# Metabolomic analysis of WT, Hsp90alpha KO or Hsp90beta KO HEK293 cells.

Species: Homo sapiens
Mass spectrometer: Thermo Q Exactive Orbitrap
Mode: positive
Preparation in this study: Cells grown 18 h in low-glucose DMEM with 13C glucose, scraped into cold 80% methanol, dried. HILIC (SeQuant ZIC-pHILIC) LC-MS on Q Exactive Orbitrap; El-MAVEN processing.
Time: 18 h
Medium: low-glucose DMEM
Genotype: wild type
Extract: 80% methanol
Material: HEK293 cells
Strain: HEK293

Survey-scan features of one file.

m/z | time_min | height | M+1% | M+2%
154.071 | 7.50 | 8.6e4 | - | -
470.130 | 7.50 | 8.3e4 | - | -
156.077 | 7.50 | 5.6e4 | - | -
134.031 | 7.50 | 5.3e4 | - | -
563.128 | 7.50 | 5.0e4 | - | -
585.109 | 7.50 | 4.9e4 | - | -
508.089 | 7.50 | 4.5e4 | - | -
118.065 | 7.50 | 3.6e4 | - | -
207.159 | 7.50 | 3.3e4 | - | -
295.057 | 7.50 | 3.2e4 | - | -
208.064 | 7.50 | 3.2e4 | - | -
172.040 | 7.50 | 3.0e4 | - | -
444.195 | 7.50 | 2.8e4 | - | -
114.532 | 7.50 | 2.8e4 | - | -
397.077 | 7.50 | 2.7e4 | - | -
337.056 | 7.52 | 3.5e5 | - | -
359.038 | 7.52 | 2.4e5 | 11 | 11
316.136 | 7.52 | 2.1e5 | 13 | -
378.082 | 7.52 | 1.3e5 | - | -
486.107 | 7.52 | 1.1e5 | 28 | -
343.060 | 7.52 | 1.1e5 | - | -
248.026 | 7.52 | 1.1e5 | - | -
321.078 | 7.52 | 9.6e4 | 27 | -
365.055 | 7.52 | 7.1e4 | - | -
273.075 | 7.52 | 4.6e4 | - | -
172.097 | 7.52 | 4.5e4 | - | -
492.111 | 7.52 | 4.0e4 | - | -
152.048 | 7.52 | 3.6e4 | - | -
278.999 | 7.52 | 3.3e4 | - | -
229.031 | 7.52 | 3.2e4 | - | -
269.024 | 7.52 | 3.1e4 | - | -
235.049 | 7.52 | 2.8e4 | - | -
191.085 | 7.52 | 2.7e4 | - | -
146.118 | 7.52 | 2.6e4 | - | -
514.093 | 7.52 | 2.6e4 | - | -
150.052 | 7.55 | 2.9e5 | - | -
150.063 | 7.55 | 2.3e5 | - | -
289.053 | 7.55 | 2.2e5 | - | -
232.049 | 7.55 | 2.0e5 | 15 | 18
199.001 | 7.55 | 1.3e5 | - | -
